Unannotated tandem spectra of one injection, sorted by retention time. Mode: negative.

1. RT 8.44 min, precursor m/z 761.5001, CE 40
113.0421 10
198.0247 10
279.2357 30
300.9875 100
711.3479 30

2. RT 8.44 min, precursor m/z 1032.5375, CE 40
195.8954 20
300.9901 100
326.1940 23
751.5232 20

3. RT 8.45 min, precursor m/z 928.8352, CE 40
203.7901 26
289.7226 24
300.9953 100
562.7271 24

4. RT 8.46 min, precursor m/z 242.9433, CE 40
118.9652 14
146.9603 72
174.9554 100

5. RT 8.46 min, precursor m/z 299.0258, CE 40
54.0284 6
94.9247 8
116.9956 9
149.0091 8
150.9876 33
190.9944 8
202.9937 5
208.9782 6
213.7632 62
213.7897 36
218.9908 7
238.9958 16
250.9970 11
259.0031 12
266.9632 28
278.9913 25
282.9952 100

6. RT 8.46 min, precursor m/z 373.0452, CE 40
60.9030 6
61.9672 6
62.9344 6
91.0213 8
110.9758 11
130.9832 6
146.9602 39
174.9557 53
208.9760 40
217.2688 6
225.0077 62
228.9912 9
236.9502 17
264.9893 8
266.9648 9
282.9956 11
300.9817 45
304.9128 45
353.0099 6
357.0147 100
358.9973 16

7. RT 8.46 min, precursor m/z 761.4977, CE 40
60.0292 24
67.9182 22
67.9922 22
71.0009 21
121.0070 24
124.8887 22
271.2293 37
279.2358 42
300.9659 31
301.0074 100
479.8716 23
498.0123 26
709.6885 51

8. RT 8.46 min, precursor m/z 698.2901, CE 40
90.8759 27
161.1037 29
197.9380 28
300.9869 100
580.8543 33

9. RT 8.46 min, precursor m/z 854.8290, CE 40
120.1420 32
196.0861 38
233.7820 33
300.9696 100
301.0257 56
307.8690 36
542.0737 37
643.2863 38
760.2130 38

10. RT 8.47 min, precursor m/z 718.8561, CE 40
73.9987 12
116.9811 12
154.1106 11
174.9575 16
217.2280 15
224.2007 13
253.2067 12
300.9932 100
709.4073 31

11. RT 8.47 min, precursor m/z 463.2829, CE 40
80.9682 2
81.0339 2
102.9487 5
122.0371 3
146.9390 6
190.9299 5
242.9449 2
258.9176 2
300.9709 3
301.0083 3
395.3942 2
421.2809 4
463.2829 100

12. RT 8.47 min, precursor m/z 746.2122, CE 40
78.9577 22
152.9948 19
171.0072 6
216.2554 23
255.2325 53
256.2373 7
279.2327 100
280.2366 19
281.2517 6
282.2540 6
301.0051 6

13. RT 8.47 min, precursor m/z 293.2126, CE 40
52.8997 4
71.0495 13
89.0232 62
96.9589 86
112.9851 5
157.0112 47
216.2480 15
216.9918 6
221.1569 8
233.0085 4
244.9842 5
252.9930 13
264.9920 4
272.9986 17
275.2031 7
293.2159 100

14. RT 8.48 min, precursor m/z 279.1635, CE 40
96.9590 72
279.1636 100

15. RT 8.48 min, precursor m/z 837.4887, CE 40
151.1638 10
214.2577 100
300.9815 42
323.1982 10
444.5063 10

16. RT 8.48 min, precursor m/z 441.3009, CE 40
81.0339 1
122.0373 1
135.0449 1
146.9600 3
174.9554 4
215.2590 5
300.9770 1
301.0148 1
304.9134 4
311.1731 1
329.2502 1
355.3058 1
371.2948 4
381.2857 1
397.3112 7
399.2920 4
441.3011 100

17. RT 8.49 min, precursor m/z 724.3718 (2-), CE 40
112.9842 36
159.2082 11
231.2584 11
235.0822 12
279.2337 59
280.2370 75
300.9960 86
316.9490 25
386.6135 14
397.1349 100
398.1381 90
415.1452 48
416.1504 29
461.5898 12
678.3765 53
710.9091 23
711.0308 17
809.6058 13
1072.7544 12

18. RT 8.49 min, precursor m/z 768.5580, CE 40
78.9578 16
168.0439 5
224.0719 5
279.2330 82
281.2486 100
300.9954 22
504.3179 4
711.0103 7
768.5607 7

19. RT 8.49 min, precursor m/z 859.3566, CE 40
86.9747 52
300.9737 60
301.0072 100
384.0920 58
441.0942 53
706.8832 56

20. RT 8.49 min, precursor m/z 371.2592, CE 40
75.9021 2
104.0721 2
110.9756 2
166.9254 6
223.0302 2
234.9158 2
301.0001 4
302.9904 3
311.1727 2
371.2590 100

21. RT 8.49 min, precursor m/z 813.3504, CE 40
84.9550 38
154.1561 34
279.2368 58
300.9840 100
718.0508 45

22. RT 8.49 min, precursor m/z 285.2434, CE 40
74.0242 17
78.9583 12
120.9611 25
139.0360 5
140.9956 6
148.9566 58
178.9930 7
180.9921 5
209.0043 6
216.9453 9
216.9923 20
244.9875 18
264.9952 26
268.9471 9
285.2454 100

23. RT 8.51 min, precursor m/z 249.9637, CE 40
100.1202 4
112.9844 100
113.9879 86
181.9766 5
238.8449 4

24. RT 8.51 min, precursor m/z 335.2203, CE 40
78.9307 2
112.9854 5
115.9203 3
116.9958 2
168.9241 2
199.1714 4
228.9915 3
266.9896 4
267.1635 5
267.2332 13
274.9941 2
285.1844 3
287.2019 4
294.9864 6
300.9776 4
307.2299 2
314.9932 7
319.1936 3
335.2206 100

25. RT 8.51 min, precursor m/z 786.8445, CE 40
62.4795 29
87.9113 17
91.5960 22
108.2078 16
301.0009 100
310.2996 19

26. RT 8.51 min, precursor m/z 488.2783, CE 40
60.9925 8
78.9584 9
114.0041 9
148.9573 12
277.2177 100
278.2242 19
300.9671 37
301.0117 41
488.2758 45

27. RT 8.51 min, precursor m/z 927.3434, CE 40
238.8727 20
300.9829 100
530.9907 19
710.9690 29
714.9059 23
775.2064 18
788.7548 20
817.2267 19

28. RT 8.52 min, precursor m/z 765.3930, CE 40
79.8974 20
178.0372 23
236.7800 26
300.9763 100

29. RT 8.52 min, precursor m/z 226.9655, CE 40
70.9981 4
86.9935 11
102.9874 13
114.9876 19
130.9825 87
142.9933 10
158.9776 100
162.9996 7
178.9945 9
181.0726 4
206.9892 7
207.0070 4
210.9763 9

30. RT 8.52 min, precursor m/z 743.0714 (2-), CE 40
147.8959 5
152.9941 11
168.0405 5
221.6598 9
221.6815 10
255.2332 44
256.2375 6
277.2175 5
279.2328 100
280.2361 7
283.2652 5
297.2449 4
300.9974 17
343.8159 4
516.1048 5
970.3014 5
1120.6604 5
1232.6257 5

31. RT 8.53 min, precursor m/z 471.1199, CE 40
112.9847 100
175.1609 7
180.9736 12
199.1698 48
216.2287 61
264.0770 5
267.1581 56
300.9951 14
335.1466 9
335.2254 23

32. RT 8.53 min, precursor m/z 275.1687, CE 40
79.9562 27
80.9647 2
87.0382 2
92.9950 4
119.9875 14
139.0014 2
178.9937 4
206.8999 3
206.9896 5
214.9932 5
216.1469 21
235.0025 4
254.9900 8
275.1688 100

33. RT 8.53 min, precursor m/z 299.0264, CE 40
94.9248 8
149.0103 6
150.9883 24
190.9940 7
216.1337 18
216.1715 9
218.9893 9
238.9949 6
253.2558 9
266.9643 24
278.9908 21
281.2485 23
282.9952 69
297.2474 10
299.0304 100

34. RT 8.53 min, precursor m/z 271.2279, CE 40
57.0337 1
59.0130 1
71.0491 5
85.0653 1
183.1746 7
197.1903 9
204.9920 2
214.9535 1
214.9794 5
225.2220 16
230.9888 1
250.9958 1
253.2205 2
269.2171 2
271.2278 100

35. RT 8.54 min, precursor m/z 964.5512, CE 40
103.9193 12
112.9511 13
112.9852 35
190.9705 13
215.1108 66
215.1370 100
300.9985 47
660.2326 19

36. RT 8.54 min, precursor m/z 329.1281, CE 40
50.9345 2
90.9329 3
118.9651 10
146.9620 9
160.9786 10
172.9785 3
199.1728 8
240.9928 6
268.9874 4
288.9934 6
297.1069 7
299.1175 19
300.9793 10
301.1341 13
313.1004 3
329.1285 100

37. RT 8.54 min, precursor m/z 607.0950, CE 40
55.8963 14
101.8671 14
101.9978 16
112.9856 22
267.1609 20
300.9909 100
600.3731 18

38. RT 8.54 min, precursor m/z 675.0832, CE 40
112.9855 72
118.1181 45
170.1255 52
300.9773 100
323.1069 47
396.4734 59
429.0394 46
535.4133 52
587.0668 52

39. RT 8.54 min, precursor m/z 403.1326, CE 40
112.9846 95
126.9230 10
180.9743 12
199.1698 78
203.1497 10
240.1315 10
255.2084 10
267.1579 100
300.9834 66
335.2197 49
363.0056 16
375.3326 26

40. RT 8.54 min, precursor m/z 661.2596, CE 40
122.1571 25
248.3112 24
300.9931 100
360.1795 26
485.7592 24
491.1728 25
616.6149 25
625.9156 25

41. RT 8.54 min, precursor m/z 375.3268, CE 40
81.0335 2
102.9557 8
112.9843 1
122.0374 1
170.9444 1
238.9313 2
300.9853 1
331.3422 1
333.3164 6
359.0164 1
375.3272 100

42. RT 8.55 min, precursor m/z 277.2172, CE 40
59.0129 1
79.9566 1
190.9941 1
192.9913 1
216.9912 1
228.9924 1
256.9861 1
277.2173 100

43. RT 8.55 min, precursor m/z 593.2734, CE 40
65.9184 2
78.9579 31
96.9683 9
112.9855 2
152.9950 37
167.9836 2
216.1694 7
216.1963 7
222.9998 2
241.0117 20
277.2177 34
300.9947 4
315.0487 4
327.8484 2
413.2099 4
593.2739 100

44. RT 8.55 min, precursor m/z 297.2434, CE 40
84.0534 1
92.9276 2
116.9951 1
120.1075 1
132.9818 2
143.0720 1
149.0104 3
160.9749 5
183.0132 1
190.9944 1
214.0636 3
214.0896 9
216.9944 1
228.9681 1
228.9924 2
248.9984 1
256.9877 3
264.9878 1
276.9948 3
279.2373 1
297.2436 100

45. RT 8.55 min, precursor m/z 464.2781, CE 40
59.0132 5
78.9585 8
224.0717 5
239.2015 100
300.9844 17
464.2805 63

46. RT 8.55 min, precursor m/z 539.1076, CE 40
112.9844 100
199.1719 27
216.2237 91
248.9623 22
250.9979 9
267.1615 31
269.0114 10
300.9908 29
335.1518 12
448.8240 10
462.8316 10

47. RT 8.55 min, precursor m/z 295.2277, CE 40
102.9882 6
114.9880 19
130.9827 45
158.9778 100
216.7779 21
226.9661 15
254.9868 5
274.9964 6
277.2211 5
295.2283 64

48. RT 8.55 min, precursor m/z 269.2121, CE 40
50.0784 4
53.9674 4
59.0102 4
59.0132 18
104.9838 5
116.9956 8
132.9798 10
154.9938 6
164.9969 9
182.9880 5
197.1934 14
228.9922 25
229.0139 7
235.7572 4
240.9909 7
248.9971 25
269.2128 100

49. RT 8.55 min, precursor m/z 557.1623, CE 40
96.9602 27
120.9619 15
148.9558 44
216.9468 20
284.9362 24
296.0213 8
300.9783 63
301.0211 14
352.9241 20
353.2009 100
421.1974 15

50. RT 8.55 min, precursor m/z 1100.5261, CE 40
112.9851 40
161.8839 24
300.9532 45
301.0110 100
353.0797 25
519.8200 24
711.6529 23
869.8351 26
899.8679 29

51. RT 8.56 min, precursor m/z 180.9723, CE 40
112.9845 100

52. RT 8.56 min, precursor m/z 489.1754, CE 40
96.9598 23
112.9856 12
120.9619 13
140.0652 5
148.9563 47
216.9460 12
284.9364 22
301.0007 31
353.2000 100
421.1928 8

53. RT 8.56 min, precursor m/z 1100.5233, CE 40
112.9856 12
208.2168 10
213.7836 100
213.8102 56
300.9794 37
328.9204 11

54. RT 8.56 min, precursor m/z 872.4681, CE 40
159.1700 14
164.8177 13
251.9943 11
298.8637 11
300.9969 100
317.1588 13
710.3876 28
763.8358 13
767.3062 14

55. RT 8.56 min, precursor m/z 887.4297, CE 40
71.9137 12
174.8974 10
215.7560 100
301.0082 17
344.3423 14
684.2155 13
790.1908 13

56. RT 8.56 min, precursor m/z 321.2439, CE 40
51.0812 4
59.0402 6
96.9600 6
146.9621 7
174.9578 15
215.7684 6
216.9912 7
240.9927 9
252.9920 8
254.9895 9
260.9987 7
300.9909 16
319.2308 7
321.2436 100

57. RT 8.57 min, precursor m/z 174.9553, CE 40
118.9652 31
146.9603 100
160.9759 4
174.9554 16

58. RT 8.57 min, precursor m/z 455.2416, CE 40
78.9579 9
112.9845 37
114.9898 12
152.9950 31
180.9743 10
227.2011 100
248.9626 8
250.9664 12
300.9704 17
301.0144 15
455.2475 86

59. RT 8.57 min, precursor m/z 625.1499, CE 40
300.9697 99
301.0132 100
353.2067 43
509.2368 37

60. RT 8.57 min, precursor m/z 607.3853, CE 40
96.9352 32
210.7705 31
244.2131 39
300.9661 70
301.0078 100
378.0820 36

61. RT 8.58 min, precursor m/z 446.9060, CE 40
146.9603 43
174.9555 100
242.9434 47
300.9801 6
310.9305 7

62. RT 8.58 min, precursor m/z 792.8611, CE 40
112.9851 17
301.0023 100
659.2071 15
694.0698 16
709.8807 33

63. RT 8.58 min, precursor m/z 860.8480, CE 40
92.0631 22
125.0707 22
182.0590 19
213.7689 44
300.9887 100
609.2496 21
753.3379 22

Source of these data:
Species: Triticum aestivum
MS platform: Thermo Q Exactive HF-X Orbitrap
Sample: extract: 80% methanol; method: negative polarity, C18; strain: Zhengmai 7698; material: grain; chromatography: Reversed phase; Thermo Hypersil GOLD C18 (100 x 2.1mm, 1.9um); cultivar: ZM7698
Study: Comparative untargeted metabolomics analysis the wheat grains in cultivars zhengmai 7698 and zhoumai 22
